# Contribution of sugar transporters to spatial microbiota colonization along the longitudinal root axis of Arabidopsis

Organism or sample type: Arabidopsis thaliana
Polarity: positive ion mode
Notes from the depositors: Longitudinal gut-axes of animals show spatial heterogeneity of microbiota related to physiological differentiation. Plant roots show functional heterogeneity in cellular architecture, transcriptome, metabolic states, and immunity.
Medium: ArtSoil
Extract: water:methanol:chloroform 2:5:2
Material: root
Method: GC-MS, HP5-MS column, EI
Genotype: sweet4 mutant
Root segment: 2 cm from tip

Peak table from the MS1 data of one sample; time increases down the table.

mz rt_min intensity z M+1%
120.0 13.82 1.3e4 - -
91.0 13.82 5.5e3 - -
107.0 13.82 3.4e3 - -
65.0 13.82 3.3e3 - -
93.0 13.83 5.0e3 - -
119.0 13.83 2.4e3 - -
92.0 13.83 1.8e3 - -
228.0 13.84 2.0e3 - -
116.0 13.84 2.9e3 - -
173.0 13.84 2.3e3 - -
133.0 13.84 9.6e3 - -
129.0 13.84 8.5e3 - -
156.1 13.84 5.3e3 - -
346.1 13.84 3.8e3 1 38
68.0 13.84 3.5e3 - -
202.0 13.84 2.2e3 - -
102.0 13.84 2.1e3 - -
230.0 13.84 1.9e3 - -
258.1 13.85 1.6e4 1 26
172.1 13.85 9.6e3 - -
218.1 13.85 7.1e3 - -
115.0 13.85 6.1e3 - -
191.1 13.85 5.6e3 1 20
186.1 13.85 4.5e3 1 23
451.3 13.85 4.4e3 1 43
219.1 13.85 4.3e3 - -
82.1 13.85 4.2e3 - -
216.0 13.85 3.3e3 - -
89.0 13.85 2.8e3 - -
182.0 13.85 2.6e3 - -
272.1 13.85 2.4e3 - -
200.0 13.85 2.4e3 - -
231.0 13.85 2.3e3 - -
318.1 13.85 1.9e3 - -
174.0 13.85 1.8e3 - -
302.1 13.85 5.8e3 1 31
154.0 13.85 3.6e3 - -
256.1 13.85 2.5e3 - -
392.2 13.85 8.2e3 1 36
276.1 13.85 3.4e3 1 29
372.1 13.87 3.0e3 1 37
331.1 13.87 1.8e3 - -
189.0 13.87 4.0e3 - -
255.1 13.87 3.9e3 - -
254.1 13.87 2.7e3 - -
282.0 13.87 1.8e3 - -
355.0 13.89 1.8e3 - -
429.1 13.89 2.8e3 1 40
210.9 13.92 2.4e3 1 23
299.1 13.92 8.7e3 1 28
246.1 13.92 5.5e3 1 29
387.1 13.92 3.4e3 1 37
305.1 13.92 3.0e3 1 33
230.1 13.92 2.1e3 - -
357.1 13.93 7.2e3 1 27
227.0 13.93 4.4e3 1 21
315.1 13.93 3.5e3 1 34
459.1 13.93 2.5e3 1 36
270.0 13.93 2.5e3 - -
437.2 13.95 3.4e3 1 42
174.0 13.97 3.0e3 - -
142.0 13.97 4.7e3 - -
146.1 13.98 5.6e3 - -
256.1 13.99 2.7e3 - -
117.0 14.00 1.5e4 1 15
277.1 14.00 2.0e3 1 32
333.1 14.00 1.5e4 1 33
292.1 14.00 8.6e3 - -
157.0 14.00 5.8e3 1 18
293.1 14.00 2.9e3 - -
345.1 14.00 2.4e3 - -
271.1 14.00 2.2e3 - -
115.0 14.01 8.2e3 - -
189.0 14.01 6.9e3 - -
190.0 14.01 5.4e3 - -
291.1 14.01 2.6e3 - -
161.0 14.01 1.9e3 - -
231.1 14.01 1.8e4 1 24
67.0 14.01 1.0e4 - -
143.0 14.01 1.0e4 1 19
229.1 14.01 9.5e3 - -
185.0 14.01 9.1e3 1 17
72.1 14.01 8.3e3 - -
215.0 14.01 7.9e3 - -
301.1 14.01 7.9e3 1 29
207.0 14.01 7.6e3 1 19
116.0 14.01 4.2e3 - -
163.0 14.01 4.2e3 1 21
99.0 14.01 4.0e3 - -
201.0 14.01 3.5e3 - -
331.1 14.01 3.4e3 - -
169.0 14.01 3.4e3 - -
135.0 14.01 3.3e3 - -
111.0 14.01 3.1e3 - -
244.1 14.01 2.9e3 - -
175.0 14.01 2.7e3 - -
139.0 14.01 2.5e3 - -
203.0 14.01 2.1e3 - -
159.0 14.01 2.0e3 - -
246.1 14.01 1.9e3 - -
285.0 14.01 1.2e4 1 23
303.1 14.01 1.0e4 1 27
437.2 14.01 9.3e3 1 39
319.1 14.01 9.3e3 1 34
141.0 14.01 5.0e3 - -
245.1 14.01 4.8e3 - -
155.1 14.01 4.5e3 - -
230.1 14.01 4.0e3 - -
171.0 14.01 3.3e3 - -
119.0 14.01 3.0e3 - -
421.2 14.01 2.8e3 1 46
216.0 14.01 2.3e3 - -
173.0 14.01 2.3e3 - -
95.0 14.01 1.9e3 - -
156.0 14.02 2.7e3 - -
392.1 14.02 1.9e3 - -
92.9 14.02 1.8e3 - -
242.2 14.08 2.2e3 - -
160.1 14.08 5.5e3 - -
132.0 14.08 8.2e3 - -
145.0 14.08 5.2e3 - -
116.0 14.08 3.3e3 - -
285.2 14.09 1.7e4 1 25
257.1 14.09 3.4e3 - -
346.2 14.09 2.2e3 - -
201.0 14.09 2.1e3 - -
347.1 14.09 1.9e3 - -
300.2 14.09 1.9e3 - -
129.0 14.09 1.1e4 - -
437.2 14.09 1.8e4 1 41
205.1 14.09 1.1e4 - -
206.0 14.09 4.7e3 - -
321.1 14.09 2.1e3 1 20
218.1 14.10 8.2e3 - -
191.1 14.10 5.9e3 - -
319.1 14.10 3.7e3 1 33
190.0 14.10 1.9e3 - -
189.0 14.10 4.9e3 - -
224.1 14.10 3.9e3 - -
203.0 14.10 1.9e3 - -
209.1 14.11 4.3e3 - -
118.0 14.11 6.3e3 - -
306.1 14.11 2.1e3 - -
231.1 14.11 3.9e3 - -
220.1 14.11 2.2e3 - -
307.1 14.11 2.0e3 1 27
219.1 14.12 6.4e3 - -
292.1 14.12 1.5e4 1 32
333.1 14.12 1.4e4 1 32
305.1 14.12 5.7e3 - -
271.1 14.12 2.0e3 - -
277.1 14.12 2.6e3 - -
423.1 14.12 2.0e3 1 40
407.1 14.15 2.0e3 1 44
174.0 14.20 2.1e3 - -
316.0 14.20 1.9e3 - -
379.2 14.26 4.0e3 1 42
132.0 14.27 3.5e3 - -
218.1 14.27 8.9e3 - -
191.1 14.28 9.1e3 1 24
113.0 14.28 3.0e3 - -
91.0 14.28 2.7e3 - -
259.0 14.28 2.2e3 - -
101.1 14.28 1.1e4 - -
189.1 14.28 1.0e4 - -
204.1 14.28 8.5e3 - -
176.0 14.28 6.5e3 - -
214.1 14.28 6.1e3 - -
215.1 14.28 4.9e3 - -
99.0 14.28 3.1e3 - -
83.0 14.28 3.0e3 - -
145.0 14.28 2.9e3 - -
233.1 14.28 2.8e3 - -
289.1 14.28 2.6e3 - -
61.0 14.28 2.3e3 - -
202.0 14.28 2.3e3 - -
117.0 14.29 1.7e4 1 16
231.1 14.29 1.5e4 - -
89.1 14.29 1.4e4 - -
143.0 14.29 1.2e4 - -
205.1 14.29 9.5e3 - -
247.1 14.29 8.8e3 1 29
172.1 14.29 8.5e3 - -
116.0 14.29 7.6e3 - -
72.1 14.29 7.4e3 - -
200.0 14.29 6.6e3 - -
156.1 14.29 5.6e3 - -
232.0 14.29 4.9e3 - -
261.1 14.29 4.9e3 - -
163.0 14.29 4.8e3 - -
230.1 14.29 4.4e3 - -
216.0 14.29 4.2e3 - -
288.1 14.29 4.2e3 - -
228.1 14.29 3.9e3 - -
135.0 14.29 3.7e3 - -
102.0 14.29 3.6e3 - -
190.0 14.29 3.6e3 - -
332.1 14.29 3.5e3 - -
307.1 14.29 3.3e3 1 31
319.1 14.29 3.3e3 - -
203.0 14.29 3.2e3 - -
226.0 14.29 2.9e3 - -
186.0 14.29 2.9e3 - -
272.1 14.29 2.8e3 - -
229.0 14.29 2.5e3 - -
234.0 14.29 2.4e3 - -
206.1 14.29 2.4e3 - -
378.1 14.29 2.2e3 - -
300.0 14.29 2.2e3 - -
392.1 14.29 2.1e3 1 43
262.0 14.29 2.1e3 - -
242.0 14.29 2.0e3 - -
161.0 14.29 1.9e3 - -
177.0 14.29 1.9e3 - -
114.0 14.29 1.9e3 - -
302.1 14.29 1.9e3 - -
273.0 14.29 1.8e3 - -
274.0 14.29 1.8e3 - -
235.0 14.29 1.8e3 - -
264.1 14.29 5.6e3 - -
257.1 14.29 4.9e3 - -
258.0 14.29 4.1e3 - -
244.1 14.29 3.7e3 - -
347.1 14.29 3.0e3 1 37
406.1 14.29 2.9e3 1 36
201.0 14.29 2.5e3 - -
304.1 14.29 2.4e3 - -
422.1 14.29 2.4e3 1 34
346.1 14.29 2.2e3 - -
260.0 14.29 2.1e3 - -
168.0 14.29 2.0e3 - -
144.0 14.29 2.5e3 - -
256.1 14.30 2.2e3 - -
128.0 14.30 2.5e3 - -
275.1 14.32 4.7e3 - -
210.9 14.33 2.5e3 - -
160.0 14.33 2.5e3 - -
264.1 14.36 1.4e4 1 24
279.1 14.36 3.5e3 1 28
192.0 14.37 1.9e3 - -
222.0 14.39 2.3e3 - -
221.1 14.39 8.0e3 - -
219.1 14.39 6.5e3 - -
175.0 14.39 3.8e3 - -
159.0 14.39 3.8e3 - -
281.0 14.39 3.5e3 1 30
242.1 14.39 3.0e3 - -
295.1 14.39 2.9e3 - -
163.0 14.39 2.4e3 - -
333.1 14.39 2.2e3 - -
335.1 14.39 1.1e4 1 33
243.1 14.39 5.9e3 - -
271.1 14.39 4.5e3 - -
220.0 14.39 2.3e3 - -
347.1 14.40 2.8e3 - -
307.1 14.40 2.9e3 - -
346.1 14.42 2.2e3 - -
345.1 14.42 4.9e3 - -
255.1 14.43 2.0e3 - -
228.1 14.44 1.3e4 1 25
214.0 14.44 1.9e3 - -
213.1 14.44 5.5e3 - -
176.0 14.50 1.8e3 - -
245.1 14.51 7.4e3 - -
246.1 14.51 4.2e3 - -
316.1 14.51 1.6e4 1 26
288.1 14.51 3.6e3 1 32
89.0 14.53 7.9e3 - -
175.0 14.53 3.8e3 - -
216.1 14.53 3.0e3 - -
318.1 14.53 2.3e3 - -
214.0 14.53 2.1e3 - -
302.1 14.53 2.0e3 - -
389.1 14.53 1.9e3 - -
260.1 14.53 1.8e3 - -
364.2 14.53 1.7e4 1 33
117.0 14.53 1.3e4 - -
204.1 14.53 1.3e4 - -
191.1 14.53 1.2e4 1 21
201.1 14.53 7.5e3 - -
231.1 14.53 6.2e3 - -
190.0 14.53 5.9e3 - -
202.1 14.53 5.0e3 - -
262.1 14.53 4.0e3 - -
163.0 14.53 3.7e3 - -
334.1 14.53 3.5e3 - -
242.0 14.53 3.0e3 - -
114.0 14.53 2.9e3 - -
319.1 14.53 2.7e3 - -
264.1 14.53 2.3e3 - -
172.1 14.54 9.7e3 - -
335.1 14.54 9.3e3 1 32
263.1 14.54 6.8e3 - -
291.1 14.54 5.2e3 - -
244.1 14.54 3.7e3 - -
256.1 14.54 3.6e3 - -
203.1 14.54 3.4e3 - -
177.0 14.54 2.5e3 - -
145.0 14.54 2.3e3 - -
350.1 14.54 2.3e3 - -
330.1 14.54 2.1e3 - -
232.0 14.54 2.0e3 - -
347.1 14.58 1.9e3 - -
220.1 14.59 1.1e4 - -
345.1 14.59 5.3e3 - -
233.0 14.59 4.3e3 - -
222.1 14.59 2.1e3 - -
451.2 14.59 2.0e3 - -
129.0 14.59 1.7e4 - -
365.2 14.59 1.2e4 1 33
89.0 14.59 9.2e3 - -
221.1 14.59 7.4e3 - -
361.1 14.59 5.5e3 1 28
301.1 14.59 5.2e3 - -
163.0 14.59 4.2e3 1 19
375.1 14.59 4.0e3 - -
271.1 14.59 3.6e3 - -
291.1 14.59 3.4e3 - -
466.2 14.59 3.3e3 - -
197.0 14.59 3.0e3 - -
177.0 14.59 2.8e3 - -
348.1 14.59 2.4e3 - -
346.1 14.59 2.4e3 - -
406.1 14.59 2.3e3 - -
193.0 14.59 2.1e3 - -
377.1 14.59 2.0e3 1 34
467.2 14.59 2.0e3 1 40
143.0 14.59 1.6e4 - -
435.2 14.59 8.7e3 1 33
134.0 14.59 8.3e3 - -
229.1 14.59 8.2e3 - -
145.1 14.59 4.6e3 - -
208.1 14.59 4.3e3 - -
169.0 14.59 3.8e3 - -
270.0 14.59 3.4e3 - -
61.0 14.59 3.2e3 1 11
269.0 14.59 2.4e3 - -
260.1 14.60 1.5e4 - -
175.0 14.60 1.4e4 - -
335.1 14.60 1.3e4 1 31
315.1 14.60 1.2e4 - -
86.0 14.60 1.2e4 - -
257.1 14.60 1.1e4 - -
200.1 14.60 1.0e4 - -
230.1 14.60 9.0e3 - -
314.1 14.60 8.7e3 - -
85.0 14.60 7.4e3 - -
114.0 14.60 7.2e3 - -
142.0 14.60 6.8e3 - -
160.1 14.60 6.7e3 - -
141.0 14.60 6.6e3 - -
289.1 14.60 6.6e3 - -
214.1 14.60 6.5e3 - -
118.0 14.60 5.2e3 - -
241.1 14.60 4.9e3 - -
71.0 14.60 4.8e3 - -
87.0 14.60 4.7e3 - -
113.0 14.60 4.5e3 - -
232.0 14.60 4.4e3 - -
119.0 14.60 3.8e3 - -
176.0 14.60 3.8e3 - -
227.0 14.60 3.6e3 - -
135.0 14.60 3.4e3 - -
273.1 14.60 3.4e3 - -
98.0 14.60 2.7e3 - -
299.0 14.60 2.3e3 - -
287.0 14.60 2.3e3 - -
240.0 14.60 2.3e3 - -
88.0 14.60 2.3e3 - -
376.1 14.60 2.3e3 - -
343.1 14.60 2.2e3 - -
90.0 14.60 2.1e3 - -
374.1 14.60 1.9e3 - -
342.1 14.60 1.9e3 - -
111.0 14.60 1.8e3 - -
102.0 14.60 1.8e4 - -
318.1 14.60 1.7e4 - -
115.0 14.60 1.7e4 - -
288.1 14.60 1.6e4 - -
215.1 14.60 1.4e4 - -
302.1 14.60 1.3e4 - -
186.1 14.60 1.2e4 - -
231.1 14.60 1.1e4 - -
303.1 14.60 1.0e4 - -
84.0 14.60 1.0e4 - -
329.1 14.60 1.0e4 - -
216.1 14.60 8.7e3 - -
70.0 14.60 7.7e3 - -
199.0 14.60 7.1e3 - -
285.1 14.60 7.1e3 - -
155.0 14.60 6.4e3 - -
198.0 14.60 6.3e3 - -
144.0 14.60 6.2e3 - -
185.0 14.60 5.2e3 - -
156.0 14.60 5.2e3 - -
213.0 14.60 4.7e3 - -
161.0 14.60 4.3e3 - -
304.1 14.60 4.1e3 - -
128.0 14.60 3.8e3 - -
272.1 14.60 3.7e3 - -
